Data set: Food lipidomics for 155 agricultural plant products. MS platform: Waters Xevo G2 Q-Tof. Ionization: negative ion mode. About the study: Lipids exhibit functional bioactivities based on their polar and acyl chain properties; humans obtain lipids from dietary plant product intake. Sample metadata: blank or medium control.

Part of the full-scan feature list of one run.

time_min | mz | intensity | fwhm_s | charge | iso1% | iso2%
4.81 | 261.889 | 1.9e2 | 3 | - | - | -
4.81 | 223.838 | 1.4e2 | 1 | - | - | -
4.82 | 324.714 | 2.0e2 | 2 | - | - | -
4.82 | 146.967 | 1.7e2 | 2 | - | - | -
4.82 | 107.022 | 1.2e2 | 2 | - | - | -
4.83 | 144.881 | 4.1e2 | 2 | - | - | -
4.83 | 134.035 | 2.2e2 | 3 | - | - | -
4.83 | 123.057 | 2.1e2 | 1 | - | - | -
4.84 | 430.628 | 1.8e2 | 3 | - | - | -
4.84 | 137.033 | 1.6e2 | 2 | - | - | -
4.84 | 216.913 | 2.4e2 | 1 | - | - | -
4.84 | 131.035 | 2.0e2 | 3 | - | - | -
4.84 | 223.834 | 2.8e2 | 1 | - | - | -
4.85 | 322.716 | 4.2e2 | 2 | - | - | -
4.85 | 112.997 | 1.7e2 | 1 | - | - | -
4.86 | 132.061 | 1.4e2 | 1 | - | - | -
4.86 | 150.067 | 1.2e2 | 2 | - | - | -
4.87 | 174.952 | 2.5e2 | 2 | - | - | -
4.87 | 124.053 | 1.7e2 | 3 | - | - | -
4.87 | 695.472 | 4.6e2 | 1 | - | - | -
4.87 | 141.869 | 2.2e2 | 2 | - | - | -
4.87 | 106.036 | 1.6e2 | 2 | - | - | -
4.88 | 257.822 | 3.9e2 | 1 | - | - | -
4.88 | 318.714 | 1.8e2 | 2 | - | - | -
4.89 | 182.838 | 3.2e2 | 3 | - | - | -
4.89 | 696.462 | 2.9e2 | 3 | - | - | -
4.89 | 297.859 | 2.4e2 | 1 | - | - | -
4.89 | 168.988 | 1.6e2 | 2 | - | - | -
4.90 | 141.868 | 2.0e2 | 3 | - | - | -
4.90 | 168.889 | 1.2e2 | 5 | - | - | -
4.91 | 106.041 | 3.1e2 | 1 | - | - | -
4.91 | 194.082 | 1.4e2 | 2 | - | - | -
4.91 | 127.050 | 1.4e2 | 4 | - | - | -
4.92 | 137.006 | 1.7e2 | 2 | - | - | -
4.93 | 124.050 | 1.7e2 | 3 | - | - | -
4.93 | 123.053 | 2.1e2 | 3 | - | - | -
4.93 | 143.866 | 1.8e2 | 3 | - | - | -
4.94 | 106.037 | 4.1e2 | 1 | - | - | -
4.94 | 695.472 | 2.6e2 | 2 | - | - | -
4.94 | 137.035 | 2.1e2 | 2 | - | - | -
4.94 | 186.857 | 1.7e2 | 2 | - | - | -
4.95 | 693.455 | 2.4e2 | 2 | - | - | -
4.95 | 696.462 | 2.7e2 | 4 | - | - | -
4.96 | 261.889 | 2.8e2 | 2 | - | - | -
4.96 | 793.417 | 1.9e2 | 2 | - | - | -
4.96 | 123.057 | 1.6e2 | 2 | - | - | -
4.96 | 223.841 | 3.1e2 | 1 | - | - | -
4.96 | 142.883 | 3.0e2 | 2 | - | - | -
4.96 | 259.813 | 2.5e2 | 1 | - | - | -
4.96 | 297.868 | 1.8e2 | 3 | - | - | -
4.96 | 110.038 | 1.6e2 | 2 | - | - | -
4.97 | 324.711 | 1.6e2 | 2 | - | - | -
4.97 | 670.461 | 1.4e2 | 2 | - | - | -
4.98 | 144.883 | 3.5e2 | 3 | - | - | -
4.98 | 318.718 | 3.2e2 | 1 | - | - | -
4.98 | 186.851 | 1.4e2 | 2 | - | - | -
4.98 | 485.267 | 1.2e2 | 2 | - | - | -
4.98 | 144.879 | 4.7e2 | 4 | - | - | -
4.98 | 697.481 | 3.6e2 | 4 | - | - | -
4.98 | 297.864 | 2.0e2 | 3 | - | - | -
4.99 | 121.042 | 2.3e2 | 2 | - | - | -
5.01 | 261.896 | 4.6e2 | 3 | - | - | -
5.01 | 791.422 | 3.1e2 | 2 | - | - | -
5.01 | 106.043 | 1.6e2 | 6 | - | - | -
5.01 | 216.910 | 3.7e2 | 5 | - | - | -
5.01 | 187.858 | 3.6e2 | 7 | - | - | -
5.01 | 130.040 | 1.4e2 | 2 | - | - | -
5.01 | 240.866 | 1.8e2 | 2 | - | - | -
5.01 | 124.051 | 1.6e2 | 2 | - | - | -
5.02 | 127.049 | 1.6e2 | 2 | - | - | -
5.02 | 174.956 | 1.2e2 | 2 | - | - | -
5.03 | 693.458 | 2.4e2 | 2 | - | - | -
5.03 | 672.467 | 2.4e2 | 2 | - | - | -
5.04 | 769.432 | 4.4e2 | 2 | - | - | -
5.04 | 669.447 | 3.8e2 | 3 | - | - | -
5.05 | 182.836 | 2.9e2 | 6 | - | - | -
5.05 | 696.463 | 2.7e2 | 4 | - | - | -
5.06 | 320.720 | 4.4e2 | 1 | - | - | -
5.06 | 137.009 | 2.0e2 | 2 | - | - | -
5.06 | 169.875 | 1.4e2 | 5 | - | - | -
5.07 | 693.450 | 2.5e2 | 2 | - | - | -
5.07 | 142.881 | 3.8e2 | 2 | - | - | -
5.08 | 160.837 | 4.3e2 | 3 | - | - | -
5.08 | 672.469 | 2.5e2 | 1 | - | - | -
5.08 | 106.043 | 2.5e2 | 3 | - | - | -
5.08 | 186.857 | 2.1e2 | 2 | - | - | -
5.08 | 107.023 | 1.5e2 | 3 | - | - | -
5.08 | 144.880 | 4.7e2 | 2 | - | - | -
5.08 | 261.893 | 2.4e2 | 2 | - | - | -
5.08 | 110.035 | 1.9e2 | 1 | - | - | -
5.09 | 134.033 | 1.6e2 | 4 | - | - | -
5.09 | 324.704 | 3.4e2 | 2 | - | - | -
5.09 | 697.467 | 3.0e2 | 2 | - | - | -
5.10 | 141.869 | 2.7e2 | 3 | - | - | -
5.10 | 430.624 | 1.5e2 | 1 | - | - | -
5.10 | 297.866 | 2.7e2 | 2 | - | - | -
5.11 | 322.715 | 4.8e2 | 6 | - | - | -
5.11 | 255.825 | 3.7e2 | 4 | - | - | -
5.11 | 120.054 | 1.6e2 | 2 | - | - | -
5.12 | 216.910 | 4.2e2 | 2 | - | - | -
